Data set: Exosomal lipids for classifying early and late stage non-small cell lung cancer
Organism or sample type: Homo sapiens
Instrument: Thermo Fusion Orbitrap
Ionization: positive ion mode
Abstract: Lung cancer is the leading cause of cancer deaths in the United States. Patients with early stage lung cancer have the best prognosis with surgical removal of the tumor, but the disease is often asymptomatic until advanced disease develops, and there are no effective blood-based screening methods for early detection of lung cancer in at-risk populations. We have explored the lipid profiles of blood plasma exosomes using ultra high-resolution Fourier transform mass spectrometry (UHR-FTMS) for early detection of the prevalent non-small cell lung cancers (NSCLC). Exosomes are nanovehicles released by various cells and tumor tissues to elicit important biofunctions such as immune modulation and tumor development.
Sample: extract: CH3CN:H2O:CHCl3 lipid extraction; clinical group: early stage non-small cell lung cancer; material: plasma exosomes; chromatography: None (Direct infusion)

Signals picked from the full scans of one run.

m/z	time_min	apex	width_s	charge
698.666	1.76	1.2e5	43	-
490.286	1.85	1.9e5	59	-
877.805	1.94	3.1e6	32	-
856.724	1.94	1.7e5	75	-
670.468	1.94	1.6e5	43	-
610.184	1.94	1.5e5	43	-
442.791	2.03	2.0e5	91	-
503.887	2.03	1.5e5	54	-
474.270	2.03	1.4e5	65	-
362.926	2.12	2.0e5	43	-
789.619	2.48	3.6e5	32	-
852.713	2.48	1.5e5	43	-
877.805	2.57	3.0e6	27	-
376.313	2.57	1.7e5	70	-
343.296	2.57	1.4e5	32	-
786.656	2.57	1.4e5	43	-
648.577	2.57	1.4e5	32	-
881.757	2.66	5.9e5	151	-
518.322	2.66	2.4e5	145	-
569.461	2.75	2.6e5	129	-
410.472	2.75	1.7e5	91	-
898.798	2.75	1.6e5	97	-
660.489	2.75	1.6e5	103	-
593.598	2.75	1.6e5	38	-
768.554	2.75	1.4e5	48	-
260.258	2.84	1.6e5	38	-
334.178	2.84	1.4e5	75	-
907.852	2.84	1.4e5	102	-
987.929	2.93	2.1e5	129	-
838.786	2.93	1.8e5	48	-
674.672	2.93	1.6e5	32	-
278.186	3.02	2.3e5	75	-
345.238	3.02	1.8e5	86	-
367.196	3.02	1.7e5	27	-
503.887	3.02	1.7e5	32	-
586.541	3.02	1.7e5	91	-
604.370	3.02	1.6e5	97	-
591.430	3.02	1.4e5	54	-
1206.909	3.02	1.3e5	32	-
810.601	3.11	3.9e6	43	-
228.269	3.11	8.0e5	113	-
384.223	3.11	3.7e5	145	-
836.616	3.11	2.9e5	75	-
578.338	3.11	2.4e5	32	-
514.322	3.11	2.2e5	156	-
683.491	3.11	2.2e5	75	-
906.848	3.11	2.2e5	75	-
299.314	3.11	2.0e5	156	-
889.805	3.11	1.9e5	113	-
256.300	3.11	1.9e5	81	-
856.745	3.11	1.8e5	91	-
294.206	3.11	1.8e5	38	-
702.588	3.11	1.7e5	124	-
441.332	3.11	1.7e5	54	-
360.202	3.11	1.6e5	38	-
654.515	3.11	1.6e5	65	-
612.432	3.11	1.6e5	48	-
244.263	3.20	1.1e7	151	1
432.280	3.20	8.2e6	140	1
476.307	3.20	7.3e6	140	1
388.254	3.20	6.5e6	162	1
520.333	3.20	5.5e6	140	1
272.295	3.20	4.3e6	151	1
193.122	3.20	3.9e6	43	1
564.359	3.20	3.6e6	140	1
195.102	3.20	3.5e6	54	1
877.805	3.20	3.4e6	38	-
344.228	3.20	3.2e6	145	-
560.328	3.20	2.2e6	54	1
785.588	3.20	2.2e6	43	-
529.462	3.20	2.0e6	32	1
516.302	3.20	2.0e6	54	1
235.169	3.20	1.8e6	140	1
604.354	3.20	1.8e6	54	1
608.385	3.20	1.5e6	54	1
472.275	3.20	1.4e6	145	1
822.755	3.20	1.3e6	134	-
271.274	3.20	1.3e6	48	1
648.380	3.20	1.3e6	48	1
371.228	3.20	1.2e6	151	1
327.201	3.20	1.2e6	151	-
428.249	3.20	8.6e5	151	-
304.285	3.20	8.0e5	54	-
692.406	3.20	7.7e5	48	1
652.412	3.20	7.0e5	48	1
200.237	3.20	6.5e5	70	-
578.514	3.20	6.5e5	43	1
209.117	3.20	6.2e5	43	-
824.770	3.20	6.0e5	16	-
249.185	3.20	5.8e5	32	-
924.802	3.20	5.7e5	27	-
299.306	3.20	5.7e5	54	-
415.254	3.20	5.6e5	162	-
764.574	3.20	5.4e5	48	1
906.710	3.20	5.2e5	140	1
694.496	3.20	5.1e5	32	1
179.107	3.20	4.6e5	43	-
255.159	3.20	4.5e5	59	-
736.433	3.20	4.3e5	48	-
670.641	3.20	4.1e5	70	-
473.399	3.20	3.5e5	48	-
696.438	3.20	3.4e5	48	-
459.280	3.20	3.3e5	145	-
271.154	3.20	3.2e5	27	-
430.265	3.20	3.0e5	156	-
217.159	3.20	3.0e5	65	-
474.291	3.20	3.0e5	54	-
862.684	3.20	2.9e5	54	-
562.343	3.20	2.8e5	54	-
377.233	3.20	2.8e5	59	-
225.112	3.20	2.6e5	48	-
223.133	3.20	2.5e5	65	-
399.246	3.20	2.5e5	54	-
221.117	3.20	2.4e5	151	-
386.238	3.20	2.3e5	151	-
299.185	3.20	2.3e5	22	-
355.220	3.20	2.3e5	129	-
369.384	3.20	2.2e5	32	-
1001.792	3.20	2.2e5	130	-
490.286	3.20	2.2e5	32	-
558.312	3.20	2.1e5	38	-
861.774	3.20	2.1e5	48	-
656.458	3.20	2.0e5	59	-
606.370	3.20	2.0e5	38	-
736.572	3.20	1.9e5	108	-
934.741	3.20	1.9e5	65	-
333.204	3.20	1.8e5	97	-
837.774	3.20	1.8e5	55	-
606.546	3.20	1.8e5	43	-
470.296	3.20	1.7e5	54	-
534.312	3.20	1.7e5	32	-
219.174	3.29	7.3e6	114	1
221.154	3.29	1.9e6	32	-
279.232	3.29	7.9e5	32	-
161.096	3.29	3.6e5	86	-
239.128	3.29	3.1e5	32	-
277.216	3.29	3.0e5	43	-
283.190	3.29	3.0e5	38	-
269.138	3.29	2.7e5	32	-
692.480	3.29	2.6e5	81	-
207.174	3.29	2.5e5	32	-
241.143	3.29	2.2e5	32	-
649.466	3.85	2.1e5	76	-
898.786	3.94	2.0e6	27	-
503.324	3.94	6.7e5	27	-
879.812	3.94	1.7e5	60	-
1008.908	3.94	1.6e5	97	-
388.128	3.94	1.6e5	91	-
928.833	3.94	1.5e5	285	-
504.389	3.94	1.4e5	65	-
463.801	3.94	1.3e5	49	-
446.120	3.94	1.2e5	44	-
924.801	4.03	4.6e5	60	-
789.619	4.03	3.4e5	38	-
835.758	4.03	1.8e5	65	-
574.286	4.03	1.6e5	38	-
684.203	4.03	1.6e5	189	-
322.212	4.03	1.4e5	54	-
930.848	4.03	1.4e5	70	-
856.745	4.03	1.4e5	38	-
852.713	4.03	1.4e5	86	-
221.170	4.03	1.4e5	70	-
891.820	4.03	1.3e5	32	-
729.591	4.03	1.3e5	32	-
694.744	4.03	1.3e5	65	-
687.442	4.03	1.2e5	38	-
352.321	4.03	1.2e5	65	-
431.388	4.03	1.2e5	75	-
577.519	4.03	1.2e5	49	-
810.557	4.03	1.1e5	33	-
877.805	4.12	2.9e6	44	-
785.588	4.12	2.1e6	44	-
389.257	4.12	2.4e5	32	-
567.364	4.12	1.6e5	194	-
573.440	4.12	1.3e5	54	-
660.489	4.12	1.3e5	38	-
591.430	4.12	1.2e5	43	-
742.575	4.21	1.6e5	242	-
810.755	4.21	1.5e5	70	-
394.257	4.21	1.4e5	48	-
723.508	4.21	1.2e5	60	-
518.320	4.30	2.2e5	200	-
1291.203	4.30	1.5e5	113	-
610.184	4.30	1.5e5	48	-
583.879	4.30	1.5e5	173	-
636.556	4.30	1.2e5	54	-
373.098	4.30	1.1e5	38	-
880.833	4.39	1.5e5	199	-
230.248	4.39	1.2e5	43	-
675.544	4.39	1.1e5	43	-
503.887	4.48	1.6e5	146	-
827.710	4.48	1.4e5	75	-
434.780	4.48	1.3e5	54	-
877.805	4.57	3.0e6	48	-
881.757	4.57	6.0e5	183	-
681.637	4.57	1.6e5	97	-
812.672	4.57	1.5e5	167	-
907.852	4.57	1.3e5	65	-
417.218	4.57	1.3e5	75	-
887.789	4.57	1.2e5	65	-
789.619	4.66	3.8e5	43	-
926.817	4.66	2.6e5	65	-
751.620	4.66	1.8e5	145	-
670.650	4.66	1.6e5	242	-
719.649	4.66	1.3e5	129	-
334.178	4.66	1.3e5	91	-
746.606	4.66	1.2e5	59	-
856.745	4.75	1.7e5	221	-
683.491	4.75	1.5e5	81	-
828.551	4.75	1.4e5	151	-
674.672	4.75	1.3e5	145	-
879.820	4.84	5.2e5	81	-
389.257	4.84	3.4e5	43	-
648.577	4.84	1.4e5	81	-
837.774	5.02	1.3e5	86	-
386.326	5.02	1.2e5	65	-
315.309	5.02	1.2e5	81	-
895.715	5.19	1.3e5	91	-
810.557	5.19	1.3e5	59	-
926.817	5.28	3.5e5	91	-
868.739	5.28	1.8e5	210	-
474.270	5.28	1.6e5	151	-
513.353	5.28	1.3e5	59	-
836.616	5.37	2.6e5	118	-
214.253	5.37	1.5e5	204	-
814.629	5.37	1.3e5	102	-
921.773	5.46	1.9e5	210	-
249.185	5.46	1.8e5	360	-
301.205	5.46	1.8e5	113	-
474.291	5.46	1.7e5	108	-
848.539	5.46	1.5e5	32	-
376.313	5.46	1.5e5	130	-
858.482	5.46	1.5e5	291	-
703.654	5.46	1.4e5	129	-
825.694	5.46	1.4e5	215	-
858.754	5.46	1.3e5	48	-
891.820	5.46	1.2e5	43	-
607.391	5.46	1.2e5	54	-
810.601	5.55	4.1e6	307	-
877.805	5.55	3.3e6	70	-
898.786	5.55	2.4e6	113	-
785.588	5.55	2.1e6	81	-
822.754	5.55	1.1e6	151	-
389.257	5.55	5.5e5	65	-
789.619	5.55	4.4e5	59	-
815.700	5.55	3.6e5	172	-
1195.821	5.55	1.8e5	307	-
723.508	5.55	1.8e5	91	-
679.482	5.55	1.8e5	183	-
566.570	5.55	1.7e5	199	-
773.588	5.55	1.7e5	194	-
768.554	5.55	1.7e5	204	-
786.656	5.55	1.6e5	194	-
654.515	5.55	1.6e5	118	-
1292.206	5.55	1.5e5	43	-
322.212	5.55	1.4e5	86	-
583.622	5.55	1.4e5	124	-
302.269	5.55	1.4e5	43	-
573.440	5.55	1.4e5	43	-
770.606	5.55	1.3e5	48	-
562.343	5.55	1.3e5	43	-
875.710	5.55	1.3e5	118	-
746.606	5.55	1.3e5	38	-
660.489	5.64	1.4e5	113	-
765.578	5.64	1.4e5	70	-
467.244	5.73	1.7e5	285	-
332.207	5.73	1.4e5	97	-
902.830	5.73	1.4e5	75	-
417.218	5.73	1.2e5	151	-
485.388	5.82	1.4e5	140	-
446.120	5.91	1.5e5	91	-
635.456	5.91	1.5e5	140	-
388.128	6.00	1.6e5	264	-
862.684	6.00	1.5e5	134	-
802.556	6.00	1.1e5	22	-
814.627	6.18	1.3e5	48	-
194.126	6.36	1.4e5	204	-
1008.908	6.36	1.3e5	22	-
417.231	6.36	1.3e5	124	-
442.791	6.45	1.9e5	70	-
902.830	6.45	1.2e5	32	-
785.588	6.54	2.1e6	97	-
271.154	6.54	1.5e5	118	-
523.359	6.54	1.4e5	118	-
221.154	6.63	6.5e5	253	-
789.619	6.63	3.9e5	22	-
926.817	6.63	3.1e5	43	-
209.117	6.63	3.0e5	242	-
636.556	6.63	1.8e5	65	-
537.165	6.63	1.7e5	231	-
786.503	6.63	1.4e5	226	-
221.170	6.63	1.4e5	59	-
852.713	6.63	1.4e5	118	-
835.758	6.63	1.3e5	38	-
881.756	6.81	5.4e5	38	-
764.676	6.81	2.1e5	221	-
584.473	6.81	1.5e5	65	-
239.128	6.81	1.4e5	161	-
877.805	6.90	3.8e6	59	-
898.786	6.90	2.6e6	86	-
900.814	6.90	2.5e5	210	-
765.578	6.90	2.2e5	97	-
886.786	6.90	2.1e5	210	-
987.930	6.90	2.0e5	210	-
930.848	6.90	1.8e5	102	-
719.649	6.90	1.7e5	59	-
606.546	6.90	1.7e5	264	-
256.300	6.90	1.6e5	317	-
1291.203	6.90	1.5e5	43	1
617.356	6.90	1.5e5	204	-
708.759	6.90	1.4e5	48	-
648.577	6.90	1.4e5	32	-
725.557	6.90	1.3e5	48	-
797.625	6.90	1.3e5	161	-
362.926	7.08	2.6e5	350	-
848.539	7.08	1.2e5	38	-
577.519	7.17	1.4e5	65	-
373.098	7.17	1.3e5	65	-
410.472	7.26	1.4e5	54	-
167.070	7.35	2.2e5	65	-
430.265	7.35	1.9e5	140	-
291.195	7.35	1.7e5	113	-
257.179	7.35	1.6e5	91	-
833.586	7.35	1.3e5	54	-
875.710	7.35	1.2e5	65	-
257.247	7.35	1.2e5	38	-
724.592	7.35	1.2e5	59	-
236.173	7.35	1.1e5	91	-
723.601	7.53	2.8e5	264	-
696.438	7.53	2.8e5	54	-
626.484	7.53	1.9e5	264	-
485.388	7.53	1.8e5	75	-
328.205	7.53	1.6e5	113	-
654.515	7.53	1.5e5	91	-
207.174	7.62	1.4e5	140	-
729.591	7.70	1.2e5	65	-
223.133	7.79	1.9e5	167	-
693.637	7.79	1.2e5	54	-
255.159	7.88	2.5e5	290	-
283.190	7.88	1.8e5	199	-
684.203	7.88	1.6e5	91	-
683.491	7.88	1.5e5	22	-
713.685	7.88	1.4e5	54	-
906.710	7.97	4.2e5	32	-
827.710	7.97	1.5e5	48	-
315.309	7.97	1.4e5	43	-
898.798	7.97	1.4e5	70	-
703.654	7.97	1.2e5	113	-
1009.912	7.97	1.1e5	43	-
442.791	8.06	1.4e5	65	-
322.212	8.15	1.9e5	156	-
814.624	8.15	1.4e5	145	-
513.354	8.24	1.7e5	178	-
877.805	8.60	3.1e6	102	-
898.786	8.60	2.4e6	124	-
785.588	8.60	2.1e6	118	-
879.820	8.60	6.5e5	280	1
789.619	8.60	3.4e5	140	-
926.817	8.60	2.4e5	108	-
562.343	8.60	1.6e5	43	-
724.592	8.60	1.4e5	27	-
593.598	8.60	1.4e5	167	-
719.649	8.60	1.3e5	70	-
687.442	8.60	1.3e5	97	-
504.280	8.60	1.3e5	65	-
875.710	8.60	1.2e5	32	-
332.316	8.60	1.1e5	32	-
417.231	8.69	1.6e5	43	-
764.575	8.78	1.7e6	22	1
750.559	8.78	1.6e6	32	-
389.257	8.78	1.0e6	242	-
696.438	8.78	3.5e5	32	-
679.482	8.78	2.0e5	113	-
810.558	8.78	1.9e5	38	-
786.503	8.78	1.9e5	81	-
591.430	8.78	1.9e5	145	-
573.440	8.78	1.8e5	134	-
372.231	8.78	1.4e5	54	-
474.291	8.78	1.3e5	48	-
328.357	8.87	1.7e5	285	-
681.731	8.87	1.1e5	38	-
848.539	9.14	1.4e5	59	-
577.519	9.14	1.4e5	59	-
291.195	9.23	1.2e5	48	-
770.606	9.32	1.5e5	75	-
394.257	9.32	1.2e5	43	-
825.694	9.50	1.2e5	32	-
810.601	9.59	3.4e6	54	-
729.591	9.59	1.3e5	38	-
877.805	9.68	2.9e6	48	-
649.466	9.77	1.4e5	38	-
548.301	9.77	1.3e5	54	-
881.757	9.86	6.3e5	172	-
875.710	9.86	1.4e5	32	-
610.184	9.86	1.4e5	54	-
708.759	9.86	1.2e5	48	-
828.551	9.95	1.5e5	188	-
442.791	10.04	1.9e5	70	-
810.601	10.13	3.8e6	32	-
789.619	10.13	3.9e5	81	-
692.480	10.13	1.6e5	38	-
684.203	10.21	1.7e5	70	-
786.503	10.21	1.7e5	43	-
